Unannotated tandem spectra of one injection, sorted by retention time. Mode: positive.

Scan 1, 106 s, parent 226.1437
Peak m/z  Relative
226.1436  46
208.1331  999
194.1175  47
181.0858  65
163.0753  173
151.0753  484
133.0647  200
105.0698  107
91.0541   25

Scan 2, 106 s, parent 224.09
Peak m/z  Relative
224.0918  405
206.0812  661
179.0339  999

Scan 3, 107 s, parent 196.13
Peak m/z  Relative
178.0862  999
151.0750  66
151.0389  627
133.0283  105

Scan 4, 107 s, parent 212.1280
Peak m/z  Relative
212.1281  279
194.1176  999
180.1019  637
167.0703  952
167.0338  277
153.0546  50
151.0754  94
149.0597  511
137.0597  273
135.0439  263
121.0647  160
109.0648  50
107.0490  57
89.0597   62

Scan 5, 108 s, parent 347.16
Peak m/z  Relative
347.1588  206
302.0977  999
266.1204  193
230.0932  39
176.1071  33
167.0520  29
165.1103  29
165.0363  97
164.1068  29
151.0754  209
133.0648  101
129.0180  32
105.0697  38
86.0965   29

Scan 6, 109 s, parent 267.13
Peak m/z  Relative
249.1229  90
240.0874  74
235.1442  22
222.1121  899
222.0767  999
208.0970  724
195.0651  39
195.0290  359
194.0813  367
181.0498  129
177.0546  102
163.0394  95
121.0648  55
117.0911  22

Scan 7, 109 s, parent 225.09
Peak m/z  Relative
207.1493  35
207.0847  726
194.1177  144
180.0372  999
179.0339  266
162.0913  23
149.0595  27
102.0911  23
84.0808   28

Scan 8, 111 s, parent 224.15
Peak m/z  Relative
224.1461  59
206.0812  478
179.0339  999
102.0913  22
84.0808   23

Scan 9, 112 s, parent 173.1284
Peak m/z  Relative
173.1284  34
117.1022  254
100.0756  999
99.0917   318

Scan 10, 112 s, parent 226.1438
Peak m/z  Relative
226.1436  46
208.1330  999
194.1174  125
181.0857  97
163.0752  182
151.0752  495
149.0596  58
133.0647  203
121.0647  24
105.0698  112
103.0541  25
91.0541   28
79.0543   20

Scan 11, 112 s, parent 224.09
Peak m/z  Relative
224.0919  404
206.0812  441
179.0339  999
102.0913  30
84.0809   38

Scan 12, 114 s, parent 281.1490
Peak m/z  Relative
281.1493  999
263.1390  234
263.1062  13
245.1286  251
235.1088  12
221.1322  9
219.1120  10
218.0811  9
123.0793  13
122.0708  10
119.0849  9

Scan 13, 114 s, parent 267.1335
Peak m/z  Relative
267.1342  251
249.1241  36
240.0868  96
222.1109  284
222.0764  999
208.0970  272
195.0289  423
194.0813  129
181.0496  47
177.0546  38
163.0391  22

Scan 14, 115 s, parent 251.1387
Peak m/z  Relative
251.1404  999
233.1286  115
233.0919  57
224.0923  30
206.0813  803
192.1019  480
179.0334  120
178.0864  225
165.0551  74
163.0757  114
163.0389  152
149.0594  66
147.0434  32
117.0911  185

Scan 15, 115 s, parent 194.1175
Peak m/z  Relative
194.1176  854
167.0703  67
163.0390  32
151.0754  34
149.0597  358
135.0440  126
121.0648  277
107.0491  24
102.0549  125
91.0542   999

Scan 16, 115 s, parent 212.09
Peak m/z  Relative
212.0921  140
194.1176  999
181.0858  23
180.1018  117
167.0704  615
167.0339  456
163.0753  41
151.0754  105
149.0598  620
137.0597  152
133.0648  35
121.0648  189
109.0648  30

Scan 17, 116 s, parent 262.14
Peak m/z  Relative
262.1437  804
216.9684  999
198.9576  308
192.1020  25
184.9998  23
170.9628  102
164.1070  46

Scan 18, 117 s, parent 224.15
Peak m/z  Relative
224.1462  144
206.0812  228
195.0286  22
179.0339  999
102.0913  58
84.0809   67

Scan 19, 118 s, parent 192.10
Peak m/z  Relative
192.1017  999
174.1271  14
174.0911  23
168.9771  14
165.0546  507
149.0601  140
147.9578  16
147.0442  181
133.0648  50
123.9642  44
121.0646  15
119.9937  76
119.0492  644
91.0542   59

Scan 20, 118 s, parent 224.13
Peak m/z  Relative
224.1279  62
206.0811  181
195.0288  22
179.0686  77
179.0339  999
102.0913  74
84.0809   76

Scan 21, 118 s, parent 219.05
Peak m/z  Relative
209.0697  199
207.0538  136
191.0590  999
189.0433  613
173.0489  60
171.0326  80
151.0278  159
149.0123  124
147.0329  50
133.0171  278
131.0016  221
127.0585  40
115.0066  82
112.9908  184

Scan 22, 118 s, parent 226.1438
Peak m/z  Relative
226.1436  53
208.1331  999
194.1174  443
181.0858  67
167.0701  22
163.0753  184
151.0753  471
149.0597  193
133.0647  224
121.0647  72
105.0698  110
91.0541   33
79.0543   20

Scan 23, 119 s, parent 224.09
Peak m/z  Relative
224.0919  409
206.0811  175
195.0286  21
179.0685  78
179.0339  999
102.0913  64
84.0808   84

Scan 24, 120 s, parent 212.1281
Peak m/z  Relative
212.1282  57
194.1176  999
181.0856  22
180.1018  47
167.0704  139
167.0339  59
163.0754  43
151.0754  112
149.0598  503
135.0441  25
133.0646  48
121.0648  165
105.0699  22

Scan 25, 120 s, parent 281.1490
Peak m/z  Relative
281.1491  999
264.0868  9
263.1385  234
263.1049  21
245.1284  270
236.0905  7
221.1285  6
219.1121  7
218.0823  6
192.1022  6
136.0617  8
131.0862  6
123.0792  70
122.0711  28

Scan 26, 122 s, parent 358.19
Peak m/z  Relative
313.1905  218
268.1330  665
239.1065  75
212.1279  49
208.1333  474
207.1491  46
194.1176  999
164.1071  588
163.0753  27
151.0756  106
149.0598  230
133.0645  46
121.0646  75
119.0490  66

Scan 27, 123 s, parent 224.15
Peak m/z  Relative
224.1465  176
215.1412  22
206.0812  68
195.0288  25
179.0692  120
179.0340  999
102.0913  74
84.0809   79

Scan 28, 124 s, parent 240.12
Peak m/z  Relative
240.1230  47
222.1126  999
208.0969  35
195.1211  182
195.0652  161
194.1176  48
177.0547  273
151.0753  20
150.0632  26
149.0598  29
121.0648  150

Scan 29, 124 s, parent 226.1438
Peak m/z  Relative
226.1436  55
208.1331  999
194.1175  566
181.0858  56
167.0702  24
163.0753  170
151.0753  455
149.0597  235
133.0647  222
121.0647  82
105.0698  108
91.0541   32

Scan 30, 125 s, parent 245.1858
Peak m/z  Relative
245.1859  954
227.1754  78
210.1488  52
209.1650  223
117.1387  67
100.1121  999
83.0856   38

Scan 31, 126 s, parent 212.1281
Peak m/z  Relative
212.1279  57
194.1177  999
181.0860  98
180.1017  78
167.0708  85
163.0753  232
151.0754  546
151.0395  45
149.0598  442
135.0441  81
133.0648  198
121.0648  128
105.0698  104
91.0541   39

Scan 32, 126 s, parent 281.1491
Peak m/z  Relative
281.1492  999
263.1388  240
263.1042  15
245.1284  304
236.0919  10
221.1282  14
136.0753  17

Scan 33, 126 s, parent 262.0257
Peak m/z  Relative
262.0257  359
216.9684  999
108.0570  21

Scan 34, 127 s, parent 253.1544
Peak m/z  Relative
253.1570  438
235.1441  165
208.1331  999
208.0972  704
194.1176  452
180.1019  756
167.0701  51
163.0755  42
151.0753  229
149.0598  433
133.0647  65
121.0648  109
105.0700  45
91.0541   60

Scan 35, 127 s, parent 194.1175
Peak m/z  Relative
194.1176  999
176.1069  123
167.0703  102
163.0390  80
151.0754  156
149.0598  573
148.1120  52
135.0440  180
133.0648  38
121.0647  393
107.0491  44
105.0698  46
102.0549  16
91.0542   148

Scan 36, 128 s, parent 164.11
Peak m/z  Relative
164.1070  557
140.9819  53
137.0597  277
121.0647  46
119.0491  999
91.0542   216

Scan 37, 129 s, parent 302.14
Peak m/z  Relative
302.1409  201
284.1311  999
194.1175  98
167.0525  153
165.0374  24
151.0754  343
133.0648  111
105.0699  71

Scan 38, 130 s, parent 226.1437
Peak m/z  Relative
226.1436  45
208.1331  999
194.1175  27
181.0857  40
163.0752  189
151.0753  442
133.0647  290
105.0698  121
91.0541   32
79.0543   21

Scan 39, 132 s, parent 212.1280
Peak m/z  Relative
212.1280  30
194.1175  595
181.0858  172
180.1018  84
163.0753  441
151.0754  999
151.0405  25
149.0597  70
135.0440  105
133.0648  409
121.0647  21
105.0698  202
91.0542   52
79.0544   33

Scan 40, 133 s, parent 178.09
Peak m/z  Relative
151.0390  999
133.0283  118
119.0490  54
105.0333  52
88.0222   27

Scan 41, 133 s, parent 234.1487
Peak m/z  Relative
234.1484  999
216.1387  24
216.1022  7
193.0130  27
173.0807  8
162.0757  20
148.0757  8
142.0865  101
142.0495  7
126.0548  8
125.0598  6
112.0755  9
102.0550  64
91.0542   295

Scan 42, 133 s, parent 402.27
Peak m/z  Relative
367.1029  84
357.2170  233
321.0967  81
312.1586  999
283.1319  70
280.1324  115
221.1655  205
208.1333  841
207.1487  86
194.1176  129
178.1230  199
164.1070  729
151.0752  120
119.0491  79

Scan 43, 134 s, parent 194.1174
Peak m/z  Relative
194.1176  999
176.1071  69
167.0703  92
163.0755  32
163.0390  91
162.0913  18
151.0754  281
149.0598  551
135.0440  194
133.0648  74
121.0648  418
107.0491  46
105.0699  92
91.0542   72

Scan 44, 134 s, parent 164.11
Peak m/z  Relative
164.1070  628
140.9821  56
137.0598  270
121.0645  40
119.0492  999
117.9662  25
106.0734  21
91.0541   250

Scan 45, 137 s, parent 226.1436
Peak m/z  Relative
226.1437  45
208.1331  999
181.0858  33
163.0753  186
151.0753  385
133.0647  328
105.0698  120
91.0541   29
79.0543   21

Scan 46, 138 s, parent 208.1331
Peak m/z  Relative
208.1332  613
165.0909  39
163.0753  156
163.0390  124
151.0754  999
133.0648  457
105.0699  385
103.0541  28
91.0542   92
79.0544   58

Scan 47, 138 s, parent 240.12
Peak m/z  Relative
240.1216  139
222.1488  68
222.1125  999
208.0968  438
195.1211  531
195.0652  465
194.1537  72
194.1176  138
181.0496  87
177.0544  156
165.0547  137
163.0390  81
150.0630  65
121.0648  105

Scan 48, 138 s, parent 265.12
Peak m/z  Relative
265.1183  507
247.1454  53
247.1082  96
208.0969  999
181.0495  151
165.0547  24
163.0390  92
129.0182  27

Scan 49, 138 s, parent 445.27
Peak m/z  Relative
400.2155  489
265.1425  50
209.1361  22
208.1341  39
189.0906  48
178.1226  999
173.0955  22
165.0367  49
151.0750  98
135.0805  220
133.0647  75
115.0751  72
105.0697  22

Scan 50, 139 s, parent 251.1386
Peak m/z  Relative
251.1396  490
233.1285  56
233.0949  26
206.0812  633
192.1019  999
179.0339  113
178.0862  451
165.0546  132
163.0754  22
163.0390  27
149.0600  22
147.0441  72
119.0491  64
117.0912  54

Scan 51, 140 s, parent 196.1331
Peak m/z  Relative
196.1331  213
151.0753  999
121.0647  418

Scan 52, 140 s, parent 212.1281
Peak m/z  Relative
212.1277  86
194.1176  999
180.1018  26
167.0708  108
166.0862  23
151.0753  61
149.0598  521
121.0648  166

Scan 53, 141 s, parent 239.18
Peak m/z  Relative
194.1176  999
151.0756  26
149.0598  177
133.0859  45
121.0647  57
89.0597   110

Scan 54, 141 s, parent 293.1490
Peak m/z  Relative
293.1495  999
275.1383  69
275.1029  40
265.0963  35
263.1390  21
257.0915  12
247.1438  20
247.1080  22
247.0851  140
231.1128  11
207.0540  22
189.0434  23
149.0120  19
136.0754  24

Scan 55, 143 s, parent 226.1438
Peak m/z  Relative
226.1433  48
208.1332  999
195.0651  37
194.1175  236
181.0862  55
163.0753  157
151.0754  475
149.0597  93
133.0647  182
121.0647  37
105.0699  99
91.0542   26

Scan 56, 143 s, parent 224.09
Peak m/z  Relative
224.0920  320
215.1410  71
192.1018  166
179.0701  999
179.0340  771
165.0547  25
151.0756  26
149.0598  111
133.0647  36
102.0913  249
92.0575   28
91.0541   50
84.0808   274

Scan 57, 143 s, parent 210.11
Peak m/z  Relative
210.1125  231
192.1019  105
179.0701  50
179.0340  30
165.0547  999
164.1072  39
149.0597  23
147.0438  25
119.0492  24
118.0944  37
117.0910  21
75.0443   47

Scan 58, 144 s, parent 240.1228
Peak m/z  Relative
240.1225  195
222.1125  987
208.0968  999
195.1209  152
195.0652  807
194.1173  44
181.0495  156
177.0545  59
165.0546  276
163.0389  125
147.0438  29
135.0440  26
90.0630   31
89.0597   47

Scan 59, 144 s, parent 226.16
Peak m/z  Relative
209.1386  40
208.1333  999
195.0653  23
194.1176  290
181.0863  55
163.0753  168
151.0754  514
149.0598  122
133.0648  196
121.0648  46
117.0909  53
105.0699  105
91.0541   29

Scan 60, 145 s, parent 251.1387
Peak m/z  Relative
251.1391  296
233.1283  51
206.0812  431
192.1019  999
179.0340  49
178.0863  475
165.0547  142
149.0596  26
147.0440  66
146.0602  29
119.0492  78
117.0911  23

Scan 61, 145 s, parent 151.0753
Peak m/z  Relative
151.0755  135
123.0804  72
121.0648  999
108.0572  24
103.0542  26
95.0492   70
93.0699   200
91.0542   153
79.0544   205

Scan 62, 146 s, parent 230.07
Peak m/z  Relative
230.0710  999
212.0603  79
102.0913  197
84.0808   154
74.9998   16

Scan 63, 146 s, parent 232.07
Peak m/z  Relative
232.0682  999
214.0576  73
102.0913  211
84.0808   174
76.9969   11
74.9998   11

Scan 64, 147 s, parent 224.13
Peak m/z  Relative
224.1277  130
215.1412  75
192.1018  270
179.0702  999
179.0342  484
167.0703  23
165.0546  40
151.0756  24
149.0598  173
133.0648  34
121.0647  21
119.0491  31
102.0913  247
84.0809   272

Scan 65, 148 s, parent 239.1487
Peak m/z  Relative
239.1503  80
195.1233  23
194.1176  499
194.0450  23
177.1122  37
151.0964  27
149.0597  93
133.0859  423
121.0647  35
107.0703  23
89.0597   999
87.0440   22

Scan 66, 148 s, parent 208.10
Peak m/z  Relative
208.0969  419
190.1226  26
190.0861  20
181.0495  49
170.1071  33
165.0913  24
163.0751  48
163.0390  999
151.0754  352
133.0648  101
105.0699  129
91.0542   44
79.0544   24

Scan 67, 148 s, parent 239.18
Peak m/z  Relative
195.1230  23
194.1176  417
177.1122  37
176.0167  20
151.0965  31
149.0597  72
133.0859  405
121.0648  27
89.0597   999

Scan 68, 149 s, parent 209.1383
Peak m/z  Relative
209.1406  103
170.1069  43
164.1070  105
164.0423  62
133.0859  328
119.0490  28
117.0910  999
115.0753  179
113.0596  58
99.0804   82
97.0648   112
93.0546   117
91.0389   66
75.0442   921

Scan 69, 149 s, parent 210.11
Peak m/z  Relative
210.1124  213
192.1018  93
179.0703  212
179.0347  36
178.0863  44
165.0547  999
164.1070  94
149.0597  50
134.0891  24
119.0491  33
118.0943  70
117.0909  35
76.0475   35
75.0443   75

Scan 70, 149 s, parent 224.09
Peak m/z  Relative
224.0925  123
215.1411  48
192.1018  436
179.0701  999
179.0343  292
167.0702  23
165.0546  56
149.0597  179
147.0439  28
119.0491  35
102.0913  144
84.0808   147

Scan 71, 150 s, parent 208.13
Peak m/z  Relative
208.1328  294
190.0858  26
170.1069  27
163.0748  47
163.0390  999
151.0754  314
133.0647  99
105.0699  107
91.0542   31
79.0544   24

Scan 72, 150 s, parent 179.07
Peak m/z  Relative
179.0695  999
165.0549  242
149.0598  429
147.0442  99
137.0595  154
133.1010  105
121.0648  162
119.0490  205
105.0698  124
103.0542  234
95.0490   109
93.0699   160
91.0542   350
83.0491   102

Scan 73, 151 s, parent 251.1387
Peak m/z  Relative
251.1393  305
233.1290  57
206.0813  438
192.1019  999
190.0867  22
179.0338  54
178.0863  505
165.0546  147
149.0600  20
147.0440  79
119.0491  79
117.0911  22

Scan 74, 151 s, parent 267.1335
Peak m/z  Relative
267.1338  479
249.1234  224
235.1442  221
231.1130  97
222.1125  999
222.0763  60
208.1334  85
208.0970  165
195.0651  247
194.1176  278
194.0814  74
151.0753  103
149.0599  115
147.0437  63

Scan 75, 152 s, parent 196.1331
Peak m/z  Relative
196.1331  123
178.1226  999
178.0898  24
164.1071  69
151.0754  396
151.0393  24
133.0648  806
121.0648  96
119.0491  46
105.0699  68

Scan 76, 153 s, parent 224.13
Peak m/z  Relative
224.1281  122
215.1409  24
192.1017  472
179.0701  999
179.0346  177
165.0546  56
149.0597  145
147.0439  26
119.0490  45
102.0912  74
84.0808   80

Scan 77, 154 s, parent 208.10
Peak m/z  Relative
208.0969  363
190.1219  23
190.0864  23
181.0495  21
170.1068  28
165.0911  24
163.0751  73
163.0390  999
151.0754  571
133.0647  173
105.0699  185
91.0542   45
79.0543   34

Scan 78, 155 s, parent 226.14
Peak m/z  Relative
226.1424  36
208.1332  999
194.1178  375
181.0738  142
180.0740  42
167.0707  24
163.0753  171
151.0754  467
149.0598  188
133.0647  188
121.0648  59
105.0698  99
91.0541   21

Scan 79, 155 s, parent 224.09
Peak m/z  Relative
192.1017  130
179.0701  999
179.0359  72
149.0596  146
102.0912  25
84.0808   29

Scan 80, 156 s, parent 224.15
Peak m/z  Relative
224.1467  35
192.1016  84
179.0700  999
179.0350  38
149.0596  138

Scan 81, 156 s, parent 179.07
Peak m/z  Relative
179.0702  999
151.0754  63
149.0598  483
137.0597  263
136.0520  79
121.0648  159
119.0492  122
108.0570  67
105.0700  73
103.0542  260
95.0491   124
93.0699   164
91.0542   283
83.0492   177

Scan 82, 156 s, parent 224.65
Peak m/z  Relative
192.1017  68
180.0735  141
179.0702  999
179.0376  24
149.0597  130
137.0596  22
102.0913  20
84.0808   24

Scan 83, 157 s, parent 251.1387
Peak m/z  Relative
251.1394  336
233.1290  77
206.0812  460
192.1019  999
179.0338  57
178.0863  465
165.0547  130
149.0596  25
147.0440  70
119.0490  59
117.0909  38

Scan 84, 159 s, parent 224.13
Peak m/z  Relative
224.1286  239
192.1017  321
179.0701  999
179.0345  205
167.0703  24
165.0546  46
149.0597  194
147.0439  20
119.0490  34
102.0912  71
84.0808   104

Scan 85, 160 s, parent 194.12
Peak m/z  Relative
194.1177  999
176.1061  32
176.0699  20
167.0704  84
163.0391  92
162.0914  21
151.0755  55
149.0598  628
135.0440  232
133.0649  23
121.0648  330
107.0491  31
105.0698  18
91.0543   27

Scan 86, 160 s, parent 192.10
Peak m/z  Relative
192.1017  431
165.0546  179
149.0597  41
147.0441  60
119.0491  191
100.0756  300
91.0542   999

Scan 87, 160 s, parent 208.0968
Peak m/z  Relative
208.0966  365
190.1226  53
181.0497  24
163.0748  23
163.0390  999
162.1278  28
151.0754  177
133.0648  53
105.0700  62

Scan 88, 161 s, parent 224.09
Peak m/z  Relative
224.0928  159
215.1418  21
192.1018  601
179.0702  999
179.0342  417
167.0703  41
165.0547  78
149.0597  302
147.0439  36
119.0491  50
102.0913  76
93.0698   27
84.0808   108

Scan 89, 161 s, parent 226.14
Peak m/z  Relative
226.1425  55
208.1333  999
208.0993  23
194.1179  494
181.0861  46
181.0746  28
167.0706  33
163.0754  145
151.0754  475
149.0598  229
133.0647  180
121.0647  82
105.0698  91
91.0542   27

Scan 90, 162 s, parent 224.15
Peak m/z  Relative
224.1470  218
215.1411  25
192.1018  605
179.0702  999
179.0342  450
167.0703  41
165.0547  88
149.0597  347
147.0440  37
119.0490  58
102.0913  86
93.0698   33
84.0808   99

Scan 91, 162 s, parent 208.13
Peak m/z  Relative
208.1332  245
190.1227  75
190.0858  20
163.0747  21
163.0390  999
162.1277  39
151.0754  166
133.0647  45
105.0699  53

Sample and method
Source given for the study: environmental samples
Acquired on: Q Exactive
Preparation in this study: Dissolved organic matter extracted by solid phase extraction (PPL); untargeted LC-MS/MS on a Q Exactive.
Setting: coral reef incubation experiment
Material: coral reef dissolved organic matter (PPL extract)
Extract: solid phase extraction PPL
Study: Coral reef DOM - REACTOME Hawaii 2017
